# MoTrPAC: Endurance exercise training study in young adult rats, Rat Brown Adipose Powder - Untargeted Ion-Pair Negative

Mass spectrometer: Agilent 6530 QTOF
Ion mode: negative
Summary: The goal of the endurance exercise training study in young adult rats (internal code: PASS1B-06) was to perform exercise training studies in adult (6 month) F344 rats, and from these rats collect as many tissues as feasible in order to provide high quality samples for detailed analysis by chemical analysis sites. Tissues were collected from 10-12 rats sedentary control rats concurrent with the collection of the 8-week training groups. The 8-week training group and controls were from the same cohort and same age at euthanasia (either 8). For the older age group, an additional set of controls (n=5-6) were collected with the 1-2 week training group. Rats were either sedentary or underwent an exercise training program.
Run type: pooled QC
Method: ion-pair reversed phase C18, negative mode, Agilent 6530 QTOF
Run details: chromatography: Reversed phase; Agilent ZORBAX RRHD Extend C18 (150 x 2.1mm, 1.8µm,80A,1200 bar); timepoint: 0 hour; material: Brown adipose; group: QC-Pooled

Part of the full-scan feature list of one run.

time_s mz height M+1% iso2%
384 358.948 7.3e3 20 -
384 686.044 2.6e3 24 -
385 133.052 8.0e3 - -
385 182.013 3.5e3 - -
385 313.052 2.3e3 - -
387 346.048 7.0e3 - -
387 279.060 6.9e3 - -
387 410.048 4.9e3 - -
387 273.988 4.9e3 - -
387 385.057 3.6e3 17 -
387 144.031 3.2e3 - -
387 406.317 2.2e3 - -
387 275.982 2.1e3 - -
388 201.038 7.2e3 - -
388 256.058 6.0e3 - -
388 352.063 4.6e3 - -
388 277.024 4.6e3 - -
388 458.060 4.1e3 - -
388 391.074 2.8e3 - -
388 398.039 2.5e3 - -
388 355.988 2.2e3 - -
388 426.029 2.1e3 - -
388 461.070 2.0e3 - -
388 245.067 2.0e3 - -
389 316.037 3.5e3 - -
389 286.025 3.5e3 - -
389 389.038 3.3e3 - -
389 419.050 3.1e3 - -
389 346.992 2.7e3 - -
389 409.066 2.5e3 - -
389 441.031 2.3e3 - -
389 247.995 2.0e3 - -
389 381.109 2.0e3 - -
390 204.965 4.0e3 - -
390 359.027 4.0e3 - -
390 324.088 2.8e3 - -
390 353.993 2.8e3 - -
390 428.052 2.8e3 - -
390 439.992 2.2e3 - -
390 210.039 2.1e3 - -
390 314.983 2.1e3 - -
391 247.014 6.1e3 - -
391 329.017 4.8e3 - -
391 287.051 3.4e3 - -
391 111.020 2.5e3 - -
391 206.961 2.3e3 - -
391 438.996 2.2e3 - -
391 155.002 2.1e3 - -
392 122.976 6.9e3 - -
392 316.980 4.6e3 - -
392 171.028 3.7e3 - -
392 411.022 3.0e3 - -
392 286.969 3.0e3 - -
392 450.978 2.5e3 - -
392 146.046 2.1e3 - -
393 311.001 9.7e3 - -
393 234.976 7.4e3 - -
393 381.009 5.8e3 - -
393 236.971 4.2e3 - -
393 368.971 2.5e3 - -
393 474.967 2.2e3 - -
393 306.953 2.2e3 - -
393 312.997 2.0e3 - -
394 299.006 8.5e3 - -
394 388.958 4.6e3 - -
394 333.082 4.5e3 - -
394 401.047 3.2e3 - -
394 571.035 3.1e3 - -
394 579.070 3.0e3 - -
394 236.948 2.4e3 - -
394 160.962 2.1e3 - -
395 549.062 5.9e3 - -
395 555.084 5.2e3 - -
395 423.004 4.4e3 - -
395 276.941 4.1e3 - -
395 363.014 3.6e3 - -
395 387.017 3.2e3 - -
395 571.129 3.0e3 - -
395 287.024 2.7e3 - -
395 282.957 2.5e3 - -
395 196.029 2.2e3 - -
395 577.148 2.1e3 - -
395 587.010 2.0e3 - -
395 404.973 2.0e3 - -
395 480.987 2.0e3 - -
396 364.968 5.3e3 - -
396 307.071 4.7e3 - -
396 531.091 4.0e3 - -
396 377.056 3.6e3 - -
396 385.002 3.3e3 - -
396 374.991 3.3e3 - -
396 297.083 2.5e3 - -
396 200.955 2.3e3 - -
396 577.062 2.2e3 - -
397 214.083 6.3e3 - -
397 358.948 6.3e3 - -
397 663.083 5.4e3 - -
397 283.067 5.2e3 - -
397 132.924 4.7e3 - -
397 620.162 4.1e3 - -
397 547.052 3.8e3 - -
397 146.983 3.3e3 - -
397 100.934 3.0e3 - -
397 399.027 2.7e3 - -
397 347.046 2.6e3 - -
397 400.975 2.4e3 - -
397 1037.934 2.3e3 - -
397 116.051 2.1e3 - -
398 285.086 9.9e3 - -
398 361.072 9.0e3 29 -
398 393.089 7.9e3 30 -
398 334.018 6.3e3 - -
398 507.134 5.5e3 - -
398 487.089 5.5e3 - -
398 485.092 5.3e3 - -
398 433.143 4.6e3 - -
398 314.009 4.1e3 - -
398 315.096 3.7e3 - -
398 398.979 3.5e3 - -
398 491.110 3.5e3 - -
398 325.034 3.4e3 - -
398 357.095 3.4e3 - -
398 445.008 3.4e3 - -
398 411.161 3.3e3 - -
398 407.171 3.3e3 - -
398 124.008 3.2e3 - -
398 369.084 3.2e3 - -
398 509.129 2.8e3 - -
398 505.139 2.8e3 - -
398 475.080 2.5e3 - -
398 303.050 2.4e3 - -
398 513.151 2.3e3 - -
398 392.966 2.2e3 - -
398 549.109 2.2e3 - -
399 431.149 8.5e3 - -
399 445.067 8.3e3 - -
399 409.166 7.1e3 - -
399 443.074 6.3e3 37 -
399 429.154 5.4e3 - -
399 381.036 5.0e3 - -
399 323.041 4.5e3 - -
399 589.137 4.3e3 - -
399 317.090 4.0e3 - -
399 99.926 3.4e3 - -
399 92.928 3.4e3 - -
399 367.088 3.4e3 - -
399 461.046 3.2e3 - -
399 587.139 3.0e3 - -
399 321.017 3.0e3 - -
399 115.921 2.9e3 - -
399 225.064 2.7e3 - -
399 611.144 2.6e3 - -
399 309.062 2.5e3 - -
399 301.056 2.4e3 - -
399 449.093 2.1e3 - -
399 227.059 2.0e3 - -
400 141.017 7.1e3 - -
400 346.296 4.1e3 - -
400 340.994 3.9e3 - -
400 541.031 3.3e3 - -
400 498.981 2.8e3 - -
400 401.022 2.7e3 - -
400 483.023 2.7e3 - -
400 305.023 2.5e3 - -
400 361.976 2.3e3 - -
400 456.993 2.1e3 - -
400 588.141 2.0e3 - -
401 341.024 6.3e3 - -
401 103.041 5.9e3 - -
401 457.050 4.1e3 - -
401 505.004 3.4e3 - -
401 419.047 3.3e3 - -
401 458.055 3.1e3 - -
401 185.044 2.8e3 - -
401 516.959 2.5e3 - -
401 324.087 2.4e3 - -
401 349.050 2.3e3 - -
401 363.008 2.2e3 - -
402 356.997 4.9e3 - -
402 397.079 3.9e3 - -
402 399.074 3.7e3 - -
402 477.016 3.2e3 - -
402 438.998 3.2e3 - -
402 475.000 3.0e3 - -
402 434.063 2.9e3 - -
402 514.982 2.4e3 - -
402 459.049 2.1e3 - -
403 453.019 1.0e4 19 -
403 274.992 6.9e3 - -
403 484.958 6.4e3 - -
403 647.014 3.6e3 - -
403 432.982 3.5e3 - -
403 437.057 3.2e3 - -
403 248.035 2.8e3 - -
403 550.994 2.7e3 - -
403 390.932 2.6e3 - -
403 841.010 2.5e3 - -
403 422.960 2.4e3 - -
403 640.998 2.2e3 - -
403 294.935 2.2e3 - -
